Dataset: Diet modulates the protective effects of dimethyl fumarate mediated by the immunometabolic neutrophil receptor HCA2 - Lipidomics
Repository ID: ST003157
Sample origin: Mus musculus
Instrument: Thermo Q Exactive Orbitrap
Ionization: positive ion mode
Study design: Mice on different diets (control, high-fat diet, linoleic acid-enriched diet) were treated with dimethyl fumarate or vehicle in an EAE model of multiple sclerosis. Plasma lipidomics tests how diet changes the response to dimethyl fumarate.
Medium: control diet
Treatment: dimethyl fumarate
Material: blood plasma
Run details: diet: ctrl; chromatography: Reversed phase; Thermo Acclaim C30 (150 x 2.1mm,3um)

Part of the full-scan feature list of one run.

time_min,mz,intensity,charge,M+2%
12.63,870.635,1.2e6,1,-
12.67,884.615,2.7e6,1,-
12.67,799.637,2.3e6,-,-
12.67,934.690,2.3e6,1,-
12.67,1500.852,1.6e6,1,40
12.67,761.922,1.1e6,2,-
12.67,1438.877,9.4e5,-,-
12.67,1568.842,6.2e5,1,-
12.67,804.590,3.4e5,-,-
12.72,610.541,1.1e7,1,8
12.72,864.646,7.9e6,1,18
12.72,781.621,6.4e6,1,12
12.72,1208.004,5.4e6,1,37
12.72,1377.090,5.0e6,1,39
12.72,804.626,4.1e6,1,15
12.72,852.570,4.0e6,1,10
12.72,631.470,1.5e6,-,-
12.72,886.627,1.5e6,1,-
12.72,762.529,1.3e6,-,-
12.72,313.273,1.2e6,-,-
12.72,920.557,7.6e5,-,-
12.72,725.511,6.1e5,-,-
12.72,866.589,3.5e5,-,-
12.79,794.602,1.1e7,1,-
12.79,856.643,3.0e6,1,-
12.79,1235.022,2.6e6,-,-
12.79,750.540,1.7e6,-,-
12.79,337.273,1.7e6,-,-
12.79,960.706,1.4e6,1,-
12.79,1524.193,1.0e6,-,-
12.79,1400.143,8.4e5,1,-
12.79,1156.225,6.4e5,-,-
12.79,1440.891,5.9e5,-,-
12.84,728.559,1.0e7,1,12
12.84,1550.208,6.7e6,1,47
12.84,613.555,3.9e6,1,-
12.84,1516.167,2.9e6,1,50
12.84,619.529,2.7e6,1,-
12.84,716.596,2.1e6,1,-
12.84,776.556,1.7e6,1,-
